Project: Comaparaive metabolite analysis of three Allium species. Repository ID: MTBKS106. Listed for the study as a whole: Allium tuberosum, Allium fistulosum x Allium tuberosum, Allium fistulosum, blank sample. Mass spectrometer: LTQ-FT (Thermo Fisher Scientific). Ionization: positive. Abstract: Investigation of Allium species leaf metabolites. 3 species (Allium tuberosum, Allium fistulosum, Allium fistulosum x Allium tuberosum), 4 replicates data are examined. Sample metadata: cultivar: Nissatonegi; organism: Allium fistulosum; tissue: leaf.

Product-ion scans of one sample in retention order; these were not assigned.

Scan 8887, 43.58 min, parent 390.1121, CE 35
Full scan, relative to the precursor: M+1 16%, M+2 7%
164.1219 20
165.1245 15
308.0451 100
322.1855 17
347.0957 14
358.3404 14
361.3394 15
372.2709 49
374.2203 17
375.2071 38

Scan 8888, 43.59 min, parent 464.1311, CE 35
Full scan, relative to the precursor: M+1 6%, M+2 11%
193.0910 43
194.0768 61
195.0455 98
208.1175 46
208.9694 100
209.9186 20
210.9779 32
356.2179 20
445.5356 52
446.3985 37

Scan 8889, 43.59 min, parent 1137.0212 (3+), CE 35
962.0952 32
998.0115 27
1079.7484 100
1119.3386 50
1286.6390 41
1443.8220 75
1444.7584 85
1461.8433 56
1462.8232 31
1509.8239 28

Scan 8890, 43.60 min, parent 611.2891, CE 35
195.0562 15
366.2350 13
397.2178 40
398.2196 98
399.1995 16
437.1468 12
448.1736 44
449.1877 100
450.2906 19
578.2145 36

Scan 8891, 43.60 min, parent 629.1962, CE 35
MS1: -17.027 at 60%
207.0549 26
223.1420 39
356.0736 55
370.8477 52
372.0375 100
445.4395 28
446.0748 51
593.6799 66
610.4373 32
611.4374 44

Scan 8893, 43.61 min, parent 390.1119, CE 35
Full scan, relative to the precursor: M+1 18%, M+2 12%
137.1490 16
164.0555 16
220.9764 15
251.1479 17
298.0465 23
308.0393 100
321.8477 67
371.6788 82
375.1276 29
382.6743 28

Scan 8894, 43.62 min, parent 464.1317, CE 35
193.0793 21
194.0231 26
194.9824 100
208.1450 31
209.0843 67
210.0779 13
211.1653 25
445.3466 29
446.4656 37
450.2826 13

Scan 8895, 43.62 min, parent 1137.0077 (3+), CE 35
1054.5702 18
1079.6484 80
1110.3925 23
1120.7965 21
1212.7520 29
1213.4814 23
1286.5486 44
1444.5243 100
1462.0178 22
1462.7954 43

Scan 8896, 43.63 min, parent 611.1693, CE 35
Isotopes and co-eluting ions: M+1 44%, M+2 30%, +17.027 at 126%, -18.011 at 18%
195.0394 13
366.1780 10
397.2194 41
398.2172 100
399.2876 14
437.1566 13
448.1697 34
449.1791 98
450.2406 17
578.2063 30

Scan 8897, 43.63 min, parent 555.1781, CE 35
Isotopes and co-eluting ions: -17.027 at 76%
466.9976 42
474.3170 67
491.4764 41
511.6036 39
527.0660 35
536.3489 49
537.3193 77
538.3354 100
543.4328 41
548.4295 63

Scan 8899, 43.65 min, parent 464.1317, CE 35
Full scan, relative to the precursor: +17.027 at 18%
193.0466 32
194.1026 23
195.0265 100
208.1188 21
209.0150 56
210.0954 18
211.0554 18
445.5309 56
446.5164 47
448.9635 26

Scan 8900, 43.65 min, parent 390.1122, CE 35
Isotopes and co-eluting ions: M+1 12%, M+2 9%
137.1409 16
164.1602 9
164.9294 8
297.3398 8
308.0169 100
322.0947 17
344.3588 10
349.2700 7
372.3269 16
375.0458 15

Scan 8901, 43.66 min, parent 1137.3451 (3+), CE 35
845.5237 26
960.5750 18
1008.6294 22
1077.8597 24
1079.7377 100
1109.6721 21
1119.6637 76
1286.7095 19
1443.8473 96
1444.4891 24

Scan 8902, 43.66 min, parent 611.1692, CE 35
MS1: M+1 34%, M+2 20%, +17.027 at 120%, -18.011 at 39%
195.0659 16
366.2625 11
397.2466 48
398.2508 100
399.2783 15
437.1564 15
448.2607 47
449.2436 99
450.3404 16
578.2881 34

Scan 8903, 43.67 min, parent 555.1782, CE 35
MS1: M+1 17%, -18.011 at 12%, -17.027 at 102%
458.4594 43
481.4703 36
490.9401 35
533.6654 36
535.5567 30
536.5605 38
537.6868 65
538.4111 100
539.3029 42
548.3984 67

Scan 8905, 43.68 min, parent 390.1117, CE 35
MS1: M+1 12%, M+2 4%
165.0357 21
300.9198 30
307.9640 83
344.4167 57
346.4115 33
348.8813 27
371.2784 38
372.3879 100
375.0853 37
375.9489 37

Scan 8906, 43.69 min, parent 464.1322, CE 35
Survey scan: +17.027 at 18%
193.1080 24
194.1595 28
195.1656 100
208.1293 17
209.0374 91
210.0585 16
428.3808 31
445.4797 24
446.3619 41
454.7067 17

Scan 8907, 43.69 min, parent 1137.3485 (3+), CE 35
997.7231 55
1079.7590 100
1119.0776 43
1119.8196 34
1212.9552 51
1286.0874 55
1443.5997 33
1444.6124 85
1453.0784 31
1462.0742 43

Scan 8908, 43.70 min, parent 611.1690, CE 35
195.0748 12
366.2220 11
397.3370 48
398.2877 100
399.2928 13
437.2424 14
448.2211 41
449.2696 92
450.2629 17
578.3212 29

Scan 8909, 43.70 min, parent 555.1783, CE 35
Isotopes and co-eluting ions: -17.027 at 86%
457.9518 44
474.4408 33
491.5367 37
505.2275 34
531.1761 30
536.2456 30
537.2626 65
538.3564 100
543.1711 50
548.5390 60

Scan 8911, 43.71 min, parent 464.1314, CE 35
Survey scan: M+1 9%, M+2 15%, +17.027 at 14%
192.9633 41
194.1007 29
195.0817 100
208.1613 39
209.1148 72
406.0374 17
445.0812 17
445.8761 36
448.3125 15
449.2087 15

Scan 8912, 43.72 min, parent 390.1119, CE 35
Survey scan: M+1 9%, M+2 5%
164.0093 37
165.1421 19
166.1503 11
307.8582 100
322.9235 10
344.2221 13
347.3511 10
371.2167 27
372.2453 37
381.2394 13

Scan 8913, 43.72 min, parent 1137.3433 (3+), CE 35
657.3052 8
858.1434 7
964.5842 9
1026.6035 12
1079.5945 100
1119.6106 23
1444.2848 60
1453.3104 8
1462.3112 11
1518.8247 9

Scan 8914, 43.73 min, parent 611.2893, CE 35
195.1310 16
366.2156 13
397.2138 45
398.2302 100
399.1987 16
437.1345 13
448.2054 49
449.2079 100
450.1798 19
578.1961 38

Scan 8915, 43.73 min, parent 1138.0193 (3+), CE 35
962.2106 40
997.8743 54
1054.5162 100
1080.6135 29
1212.9166 49
1286.6035 88
1368.3649 61
1411.7410 35
1444.4130 71
1462.3446 88

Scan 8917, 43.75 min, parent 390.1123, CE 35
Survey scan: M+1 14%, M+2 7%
164.1667 33
165.1470 23
221.1086 14
247.2141 13
263.2286 15
308.0884 75
362.2834 16
371.2884 37
372.3658 100
375.1396 22

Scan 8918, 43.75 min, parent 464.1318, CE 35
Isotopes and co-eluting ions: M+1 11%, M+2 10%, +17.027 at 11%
193.0357 24
194.0323 28
195.0495 100
207.9767 25
209.0050 69
210.2007 19
418.4870 25
445.3279 52
446.2986 42
454.4233 20

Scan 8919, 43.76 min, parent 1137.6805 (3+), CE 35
469.1949 22
1079.5187 100
1109.5315 22
1121.2085 22
1213.0728 36
1286.4907 72
1367.9293 27
1443.9335 73
1444.7300 40
1462.0192 35

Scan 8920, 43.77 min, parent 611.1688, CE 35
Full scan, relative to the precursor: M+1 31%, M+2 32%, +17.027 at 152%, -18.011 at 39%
195.0881 13
369.2008 9
397.1883 43
398.2650 97
399.3700 14
437.1473 13
448.1658 46
449.2057 100
450.2631 17
578.1835 35

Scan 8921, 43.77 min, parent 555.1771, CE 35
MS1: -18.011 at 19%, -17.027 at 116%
457.9240 62
461.9547 33
505.1425 27
519.3871 34
522.1517 29
532.6735 33
534.6174 55
537.1392 40
538.2153 90
548.3874 100

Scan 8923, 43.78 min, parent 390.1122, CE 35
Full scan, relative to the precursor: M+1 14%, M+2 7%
137.1012 10
251.1281 13
307.9226 100
321.7886 12
331.6731 11
345.8977 12
371.2262 22
372.3964 39
374.9850 13
381.1197 15

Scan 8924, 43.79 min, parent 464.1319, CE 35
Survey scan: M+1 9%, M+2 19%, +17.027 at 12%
193.0188 49
195.0750 81
207.0673 18
208.2671 26
209.1489 100
210.1875 22
211.1683 42
418.2642 21
446.5018 24
454.7284 21

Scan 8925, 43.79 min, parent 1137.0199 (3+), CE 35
962.8655 24
968.8259 15
1008.9076 20
1023.4917 17
1040.5627 38
1054.7053 16
1079.1497 25
1079.8295 100
1119.7188 48
1443.8878 83

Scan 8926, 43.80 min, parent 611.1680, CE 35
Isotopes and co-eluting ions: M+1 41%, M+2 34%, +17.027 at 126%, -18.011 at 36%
195.1797 15
366.2390 12
397.2699 48
398.2393 100
399.1462 13
437.1763 16
448.2786 50
449.2147 97
450.2185 16
578.2219 32

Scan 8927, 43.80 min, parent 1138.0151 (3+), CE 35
997.9246 59
1054.4830 66
1079.6292 74
1213.1765 84
1286.6592 95
1287.3926 58
1368.4845 65
1444.4835 53
1462.2512 100
1463.0387 57

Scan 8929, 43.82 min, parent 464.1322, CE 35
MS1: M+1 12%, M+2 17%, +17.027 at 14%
192.9869 31
194.0993 41
195.1051 100
207.1634 13
208.1898 30
209.0950 79
211.0221 25
445.2086 36
446.3200 20
448.9375 12

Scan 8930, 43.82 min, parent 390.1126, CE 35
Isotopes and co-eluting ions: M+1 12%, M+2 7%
137.0914 24
251.2885 12
282.2106 11
298.2177 37
308.0821 100
321.8734 22
371.4083 35
372.2706 22
375.1466 26
381.0538 13

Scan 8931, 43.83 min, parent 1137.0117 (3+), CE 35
1054.7051 28
1079.7585 98
1119.4070 58
1120.4185 22
1286.4343 31
1368.7999 33
1443.8716 56
1444.7831 100
1461.8337 29
1462.5581 27

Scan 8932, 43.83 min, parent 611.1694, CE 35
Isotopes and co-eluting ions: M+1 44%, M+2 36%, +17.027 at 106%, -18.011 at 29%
195.0552 15
366.1640 15
397.1912 44
398.2324 100
399.1931 17
437.2441 13
448.2178 38
449.2405 93
450.3042 15
578.2324 35

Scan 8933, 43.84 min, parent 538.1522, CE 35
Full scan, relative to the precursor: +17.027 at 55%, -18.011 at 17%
184.1053 24
376.9349 59
397.1256 32
502.3102 26
510.0969 40
519.4296 100
520.2729 83
521.2809 36
522.7994 25
528.3655 46

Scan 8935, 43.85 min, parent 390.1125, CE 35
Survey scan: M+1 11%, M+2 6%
137.1260 27
165.2098 38
251.2395 21
308.0454 100
321.9266 23
325.2574 18
343.8126 26
371.4099 40
372.4011 53
375.2357 25

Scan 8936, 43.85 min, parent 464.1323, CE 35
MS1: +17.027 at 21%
193.0016 22
194.1044 44
195.1236 90
207.0574 21
208.0519 31
209.1493 100
210.8028 34
428.0797 19
445.3259 35
446.2481 52

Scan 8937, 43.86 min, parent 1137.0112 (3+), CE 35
1040.7489 16
1079.6072 100
1091.5369 16
1109.6898 21
1119.4675 34
1212.8737 31
1286.7104 22
1368.3241 19
1443.8387 34
1461.7722 37

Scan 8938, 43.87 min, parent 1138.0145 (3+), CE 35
1054.3336 81
1079.5127 60
1184.8156 46
1213.1387 53
1286.5516 58
1287.3818 56
1368.1051 56
1444.2792 100
1462.1266 57
1462.7731 49

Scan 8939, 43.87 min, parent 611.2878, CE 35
195.1120 12
366.2837 10
397.3195 46
398.2963 91
399.3401 17
437.2254 13
448.2626 40
449.2767 100
450.3209 18
578.3035 28

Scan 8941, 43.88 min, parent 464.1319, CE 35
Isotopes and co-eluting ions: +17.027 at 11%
192.9968 39
194.0084 45
195.0449 100
209.0248 96
418.0369 13
427.3112 17
428.2016 15
445.2319 58
446.1717 42
456.4303 21

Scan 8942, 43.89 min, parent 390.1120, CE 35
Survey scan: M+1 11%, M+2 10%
137.1331 14
165.0680 27
251.0481 15
307.9742 100
354.2570 18
371.4228 15
372.3286 41
374.8619 13
380.8123 13
381.4543 15

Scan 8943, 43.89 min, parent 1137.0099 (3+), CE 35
962.1949 27
1000.9857 26
1040.6327 27
1054.7738 27
1079.5931 73
1119.5720 43
1286.6486 28
1443.9607 100
1444.6909 54
1462.0925 44

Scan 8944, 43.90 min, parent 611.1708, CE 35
366.2125 12
369.1500 11
397.2332 40
398.2130 100
399.2819 14
437.1918 12
448.1719 48
449.2202 89
450.2668 17
578.2224 35

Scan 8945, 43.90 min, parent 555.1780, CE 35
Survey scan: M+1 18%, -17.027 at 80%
427.8923 23
458.0127 24
477.9265 19
530.6846 27
534.7095 28
536.3189 36
537.2704 41
538.3050 100
542.3925 31
548.3985 45

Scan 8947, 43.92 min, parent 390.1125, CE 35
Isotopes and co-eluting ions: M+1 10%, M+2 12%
136.9569 26
138.0443 11
164.1498 28
165.0886 34
251.3059 15
308.0022 100
371.2173 27
372.3078 59
375.0775 18
375.9416 18

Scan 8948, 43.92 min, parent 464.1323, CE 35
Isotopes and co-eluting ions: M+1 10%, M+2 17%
192.9635 43
194.1374 62
194.9921 100
196.1454 18
208.1435 50
209.1373 83
210.1350 20
445.2865 24
446.3314 39
454.8661 16

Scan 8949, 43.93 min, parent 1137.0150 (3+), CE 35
469.3149 21
1040.2692 23
1079.6224 100
1119.5623 38
1184.8184 23
1286.9697 21
1443.8400 62
1444.8727 72
1462.6831 39
1500.4788 20

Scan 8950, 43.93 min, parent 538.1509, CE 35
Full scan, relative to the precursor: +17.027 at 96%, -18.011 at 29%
282.1924 37
283.1940 66
376.8000 32
457.7454 46
470.0672 45
492.0046 33
519.3942 76
520.2954 88
521.2953 100
522.2315 34

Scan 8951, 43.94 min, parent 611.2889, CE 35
195.1570 12
366.2065 11
397.2321 42
398.1966 91
399.2643 16
437.1414 12
448.1808 42
449.1994 100
450.2477 18
578.2385 30

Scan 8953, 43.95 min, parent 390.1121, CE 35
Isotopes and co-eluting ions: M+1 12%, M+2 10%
137.0873 43
164.1557 31
165.1699 42
308.0211 100
322.0502 22
347.0714 18
353.3150 16
371.3008 48
372.2198 80
376.0751 24

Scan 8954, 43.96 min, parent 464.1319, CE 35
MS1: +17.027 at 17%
194.1883 43
195.0537 100
208.1188 12
209.0279 99
210.1335 16
210.9912 20
418.4237 18
431.9988 11
445.4001 44
454.8926 12

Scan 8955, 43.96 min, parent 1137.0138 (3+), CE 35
1006.2179 34
1054.1379 51
1079.6555 100
1119.1348 75
1119.8444 31
1286.2380 28
1287.1609 43
1443.9113 96
1444.6365 90
1461.8138 60

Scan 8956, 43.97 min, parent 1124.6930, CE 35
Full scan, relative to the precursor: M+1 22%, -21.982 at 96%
994.5869 5
995.6221 8
1038.6973 5
1065.8109 69
1066.6760 100
1067.6646 6
1096.5970 4
1105.6008 11
1106.6487 29

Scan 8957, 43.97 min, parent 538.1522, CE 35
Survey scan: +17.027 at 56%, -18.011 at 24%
469.8745 44
478.0549 28
494.2362 33
501.9974 28
506.0048 31
510.2708 47
519.2755 58
520.6812 100
521.4953 54
522.3377 35

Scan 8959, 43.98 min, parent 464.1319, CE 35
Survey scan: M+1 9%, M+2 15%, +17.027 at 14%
193.0020 19
194.0420 17
195.1497 100
209.2315 52
210.1049 14
227.0706 8
420.4995 10
428.0296 13
445.3433 36
446.4167 36

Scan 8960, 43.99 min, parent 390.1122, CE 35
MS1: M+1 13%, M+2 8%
165.1089 42
251.0549 27
308.0554 98
322.1708 28
344.2818 20
348.6846 26
362.2811 21
372.3564 100
374.9001 33
381.0997 52

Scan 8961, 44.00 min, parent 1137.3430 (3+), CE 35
997.8291 22
1078.1843 46
1079.6622 100
1080.7072 28
1119.5635 36
1212.9165 22
1286.2240 24
1443.9391 77
1444.7179 28
1461.9760 57

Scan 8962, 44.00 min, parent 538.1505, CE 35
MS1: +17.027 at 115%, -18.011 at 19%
376.7343 28
400.6810 21
469.7660 35
501.9744 23
510.4635 28
519.3471 43
520.2736 88
521.1043 100
522.1425 43
532.7302 24

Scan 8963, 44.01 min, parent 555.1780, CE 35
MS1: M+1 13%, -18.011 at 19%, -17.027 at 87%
407.2133 30
421.0203 29
526.2078 36
532.9617 37
534.6429 52
536.3426 43
537.4368 54
538.4152 100
543.0084 66
548.7376 74

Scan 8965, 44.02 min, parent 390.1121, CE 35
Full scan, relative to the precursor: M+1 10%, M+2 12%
137.1605 25
163.9794 16
165.1278 39
308.0498 100
321.9983 25
331.2212 13
370.0205 12
371.2966 33
372.3788 40
374.6813 26

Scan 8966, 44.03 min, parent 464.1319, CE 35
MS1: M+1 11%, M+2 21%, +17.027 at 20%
193.0844 18
194.0100 42
195.0661 100
208.1819 25
209.0282 82
211.0078 18
428.0204 15
432.5116 15
445.4244 32
446.3337 29

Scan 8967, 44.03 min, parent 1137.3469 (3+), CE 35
373.8481 19
1079.5322 100
1119.1991 27
1123.2064 16
1212.9626 28
1286.3923 24
1368.3119 35
1444.0085 70
1444.8344 16
1462.0811 18

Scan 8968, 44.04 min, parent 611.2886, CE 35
195.0832 11
366.2420 12
397.2597 40
398.2422 100
399.2385 18
437.1568 11
448.2656 51
449.2419 94
450.2291 19
578.2754 29

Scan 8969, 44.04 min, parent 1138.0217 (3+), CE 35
962.4961 26
997.7649 40
1054.6967 88
1079.7642 35
1184.7156 41
1213.0856 35
1286.5789 82
1287.2915 29
1444.1919 42
1462.6216 100

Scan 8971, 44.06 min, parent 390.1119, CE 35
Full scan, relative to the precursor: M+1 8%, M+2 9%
137.0762 24
164.2103 24
165.0541 31
308.0699 100
317.8783 25
322.1656 27
371.4084 53
372.3079 47
375.3264 36
376.0939 26

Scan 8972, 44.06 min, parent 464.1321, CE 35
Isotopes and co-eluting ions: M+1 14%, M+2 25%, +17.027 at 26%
193.1857 29
194.0725 20
194.9861 90
208.1091 17
209.0512 100
211.0020 32
406.0658 15
428.0036 25
445.3928 63
446.3213 27

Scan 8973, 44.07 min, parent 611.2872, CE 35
195.0812 13
366.2706 12
397.2662 44
398.2899 100
399.2858 14
437.2017 13
448.2478 43
449.2310 97
450.2455 17
578.3276 32

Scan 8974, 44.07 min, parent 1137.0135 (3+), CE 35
994.6608 17
1075.6849 13
1079.6105 100
1107.7607 12
1119.6482 53
1286.4983 15
1368.1339 12
1444.0714 52
1462.1337 34
1464.5372 14

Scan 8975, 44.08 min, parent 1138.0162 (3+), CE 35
997.9492 53
1054.4375 86
1079.7152 44
1213.1836 100
1286.5278 36
1287.2960 57
1368.1254 38
1444.1339 40
1462.1771 53
1462.8522 77

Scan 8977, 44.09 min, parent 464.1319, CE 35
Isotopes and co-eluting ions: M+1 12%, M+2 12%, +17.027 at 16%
193.0491 26
194.1074 22
195.1515 100
209.0644 70
210.0054 19
210.9361 18
270.7518 12
445.2693 40
446.1138 27
448.9552 11

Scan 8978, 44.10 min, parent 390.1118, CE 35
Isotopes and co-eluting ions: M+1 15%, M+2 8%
137.0442 31
164.1765 23
165.0967 18
307.9405 100
343.1238 15
349.3607 15
357.0172 14
371.4214 25
372.2932 50
376.0396 15

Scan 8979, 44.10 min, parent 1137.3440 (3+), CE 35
553.0278 15
1000.8851 29
1006.8812 21
1040.7054 23
1079.4089 100
1109.6753 58
1119.4060 36
1120.0072 40
1443.9147 50
1462.3152 22

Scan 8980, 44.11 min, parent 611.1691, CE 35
195.1438 11
366.2705 14
397.2036 38
398.2339 100
399.3602 14
437.1089 13
448.1689 41
449.1838 95
450.3042 14
578.2665 40

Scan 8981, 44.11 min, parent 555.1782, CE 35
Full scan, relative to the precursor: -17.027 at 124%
425.9069 27
458.1025 33
461.5308 28
529.8884 33
534.6199 51
537.3536 40
538.2787 100
540.2517 35
542.7992 62
548.5054 85

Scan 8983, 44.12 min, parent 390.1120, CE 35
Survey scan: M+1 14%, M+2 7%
136.9799 31
165.0985 18
308.0212 100
321.9476 13
343.8877 19
371.2375 34
372.2814 53
375.1653 29
381.1425 26
382.0609 23

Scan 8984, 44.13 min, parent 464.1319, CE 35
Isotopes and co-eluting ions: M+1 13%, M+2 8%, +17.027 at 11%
179.0138 16
193.1706 29
194.1870 34
195.0780 100
209.0312 88
210.9099 17
226.8465 11
337.1371 12
445.2671 38
446.2422 42

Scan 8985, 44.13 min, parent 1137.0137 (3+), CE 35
1034.7668 11
1079.6990 100
1109.5784 13
1111.1732 11
1119.5897 14
1367.9567 11
1411.4202 11
1444.0288 32
1444.6720 14
1462.1635 11

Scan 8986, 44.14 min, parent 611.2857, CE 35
195.0535 11
366.2405 10
397.2644 36
398.2901 92
399.3093 16
437.2017 14
448.1700 41
449.2070 100
450.2275 21
578.1891 32

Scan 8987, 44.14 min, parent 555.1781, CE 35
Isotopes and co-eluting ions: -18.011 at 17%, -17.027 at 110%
407.2836 37
426.3759 29
508.9664 37
530.5390 25
536.5168 28
537.3741 37
538.3983 86
539.6755 35
542.8377 79
548.6303 100

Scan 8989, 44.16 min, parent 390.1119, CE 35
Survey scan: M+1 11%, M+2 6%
164.0214 15
251.1827 10
280.7084 13
296.8921 13
298.0134 40
307.9464 100
321.8166 22
347.1104 21
372.4158 47
380.6751 12

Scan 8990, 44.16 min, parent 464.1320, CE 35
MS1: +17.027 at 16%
193.1539 20
194.0921 23
195.1228 84
207.0433 14
209.1550 100
210.1138 12
211.1450 17
428.1576 23
445.5132 26
446.4235 35

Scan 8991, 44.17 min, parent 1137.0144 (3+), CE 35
962.3623 23
997.8870 25
1079.4993 100
1109.6692 16
1119.3325 36
1212.5377 22
1286.5229 63
1443.6975 48
1444.7303 56
1462.1190 58

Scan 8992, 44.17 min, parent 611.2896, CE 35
195.1469 13
366.1916 12
397.2346 40
398.2274 100
399.2938 16
437.1553 14
448.2023 45
449.2158 97
450.2836 23
578.2192 33

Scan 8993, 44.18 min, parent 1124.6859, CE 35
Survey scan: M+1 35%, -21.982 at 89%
994.5557 5
995.5747 7
1037.6477 2
1038.7146 4
1065.6257 73
1066.6152 100
1067.6965 5
1096.6207 4
1105.6187 15
1106.6429 25

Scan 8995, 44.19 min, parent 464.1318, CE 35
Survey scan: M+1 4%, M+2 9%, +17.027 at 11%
192.9076 18
193.9962 21
194.9843 100
209.1468 74
211.1164 20
415.2664 10
417.3505 22
442.8968 17
445.6841 36
446.3942 17

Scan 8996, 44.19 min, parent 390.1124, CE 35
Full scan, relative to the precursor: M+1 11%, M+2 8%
137.0805 35
307.9177 100
322.0624 25
344.1418 21
349.2095 16
371.3860 22
372.4230 68
374.9491 29
376.2082 14
385.2291 15

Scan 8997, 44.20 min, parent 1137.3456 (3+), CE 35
912.7800 13
954.2430 12
1040.5356 24
1079.5095 100
1109.6814 17
1110.8684 24
1119.4510 29
1184.8501 11
1462.1465 31
1519.0138 14

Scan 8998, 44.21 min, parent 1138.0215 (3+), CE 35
998.0032 40
1054.5565 80
1079.6646 67
1080.7676 46
1213.2128 85
1286.9574 77
1368.3148 53
1444.3419 63
1462.3700 100
1463.3033 39

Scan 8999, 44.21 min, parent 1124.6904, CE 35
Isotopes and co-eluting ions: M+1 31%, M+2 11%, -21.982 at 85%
864.5167 2
994.6338 4
995.6233 7
1038.6924 3
1065.7341 56
1066.6470 100
1067.7041 6
1096.7384 4
1105.6610 12
1106.6545 26

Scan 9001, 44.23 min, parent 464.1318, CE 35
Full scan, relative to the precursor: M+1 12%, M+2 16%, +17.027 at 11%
194.0730 42
195.1256 100
208.1825 37
209.0982 70
211.1856 21
265.1992 19
428.1514 35
436.2632 20
445.2318 27
445.9997 34

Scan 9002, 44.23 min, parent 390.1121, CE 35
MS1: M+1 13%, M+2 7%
119.0786 19
137.0120 20
164.0487 24
166.1366 20
307.8847 100
322.0200 24
371.1176 34
372.0855 55
372.7935 24
375.0308 27

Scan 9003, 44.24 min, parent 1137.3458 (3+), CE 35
998.2566 10
1079.7407 100
1087.3099 12
1109.3390 20
1119.5975 87
1213.0249 9
1224.0708 19
1286.4453 31
1444.1998 33
1461.7189 12

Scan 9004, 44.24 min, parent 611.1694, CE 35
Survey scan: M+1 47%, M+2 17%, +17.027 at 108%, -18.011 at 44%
195.0618 13
366.2303 11
397.2833 44
398.3042 100
399.3264 15
437.2791 11
448.2212 47
449.2361 91
450.2286 15
578.3117 33

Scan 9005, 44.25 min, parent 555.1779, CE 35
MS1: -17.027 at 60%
407.3611 37
457.7028 36
490.0782 39
508.7847 30
535.0355 31
536.3447 52
537.1383 37
538.3563 95
542.9682 64
548.6878 100

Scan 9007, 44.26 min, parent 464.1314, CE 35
194.1047 56
194.9906 100
208.0291 49
209.1007 99
210.1042 27
343.8207 20
418.4403 26
445.4145 24
446.3081 61
449.0407 29

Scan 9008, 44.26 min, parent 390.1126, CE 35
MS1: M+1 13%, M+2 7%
137.1291 30
164.1147 19
165.1779 30
308.0232 100
322.0036 27
334.1703 19
371.2664 35
372.3223 49
375.1059 37
376.0546 29

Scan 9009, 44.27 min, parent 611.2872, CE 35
195.0741 12
369.2584 11
397.2262 44
398.2086 100
399.3014 15
437.1974 14
448.1837 42
449.1921 100
450.2450 19
578.2784 34

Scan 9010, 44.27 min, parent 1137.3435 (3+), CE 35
802.4934 14
1008.6630 13
1051.6597 17
1079.6676 100
1091.7881 15
1119.5659 26
1286.8086 21
1444.1444 53
1461.9790 13
1509.6696 14

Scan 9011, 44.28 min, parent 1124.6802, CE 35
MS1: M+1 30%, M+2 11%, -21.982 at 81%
994.7892 7
995.6503 5
1037.6698 3
1038.6049 4
1065.6196 68
1066.6326 100
1067.7379 5
1096.6681 4
1105.6393 16
1106.6566 24

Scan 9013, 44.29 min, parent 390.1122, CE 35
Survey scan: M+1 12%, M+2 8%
137.0150 37
165.0788 28
308.0532 82
344.2393 22
347.1796 23
362.1619 23
371.2372 69
372.2198 100
374.2838 25
375.0166 35

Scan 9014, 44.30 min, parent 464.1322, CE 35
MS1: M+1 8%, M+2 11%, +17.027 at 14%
192.9612 21
193.9886 30
195.0540 100
208.0227 17
209.0877 52
211.1403 14
445.4153 46
446.2758 52
447.9399 14
454.8499 17

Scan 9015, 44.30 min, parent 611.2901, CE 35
195.0320 14
366.1979 13
397.1978 47
398.2263 100
399.3475 16
437.1699 14
448.2014 42
449.2172 100
450.2263 21
578.2341 31

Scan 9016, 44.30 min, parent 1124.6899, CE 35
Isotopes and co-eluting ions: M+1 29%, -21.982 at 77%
864.5270 3
994.6145 4
995.6179 7
1038.6646 4
1065.6422 53
1066.6245 100
1067.6829 6
1096.6593 4
1105.7063 14
1106.6731 22

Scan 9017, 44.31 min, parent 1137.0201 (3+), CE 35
1079.6512 100
1119.0977 42
1119.9540 27
1286.3951 59
1367.9091 34
1368.7345 19
1414.9979 17
1443.6211 44
1444.6882 45
1461.8324 72

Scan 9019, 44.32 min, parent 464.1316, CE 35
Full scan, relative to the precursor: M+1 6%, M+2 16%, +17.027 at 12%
193.0830 47
193.9663 27
194.9651 100
208.1154 36
209.0882 96
211.1191 19
433.7527 16
445.5042 42
446.3645 37
448.1828 14

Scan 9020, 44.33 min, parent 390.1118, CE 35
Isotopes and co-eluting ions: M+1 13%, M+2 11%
136.9644 23
164.1538 27
165.1999 18
253.9876 10
266.0459 9
290.0454 12
307.9785 100
371.4545 20
372.3299 47
374.8552 13

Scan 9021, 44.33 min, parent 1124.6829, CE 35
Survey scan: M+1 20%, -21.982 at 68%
864.6323 2
994.4946 4
995.5653 7
1038.7571 4
1065.6464 50
1066.6122 100
1067.6265 5
1096.6797 4
1105.6282 12
1106.6421 24

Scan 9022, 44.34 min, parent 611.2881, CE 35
195.0912 13
366.3231 12
397.2411 44
398.2068 100
399.2401 16
437.1987 12
448.1926 42
449.2040 100
450.2056 19
578.2679 35

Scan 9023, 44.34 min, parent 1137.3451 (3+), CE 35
1008.8259 15
1054.1411 23
1079.6504 100
1119.4272 28
1184.3047 18
1212.9260 22
1302.2498 19
1443.8082 61
1444.5789 32
1461.9071 36

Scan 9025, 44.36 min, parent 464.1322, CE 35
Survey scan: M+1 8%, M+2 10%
192.9930 26
194.2289 42
195.1331 100
207.1120 32
209.0838 87
209.9099 22
210.9345 23
320.3296 14
428.0567 15
446.3540 23

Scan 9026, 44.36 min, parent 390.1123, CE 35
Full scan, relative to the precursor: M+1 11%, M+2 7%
165.0744 16
307.9430 100
344.1990 13
346.1892 10
353.9791 16
369.6697 10
371.2155 12
372.2165 75
374.8737 15
376.1622 18

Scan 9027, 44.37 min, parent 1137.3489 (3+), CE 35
469.0775 10
997.9587 11
1079.0936 19
1079.7341 100
1119.7048 38
1213.4116 15
1286.3104 13
1368.1061 20
1444.1232 44
1462.3217 13
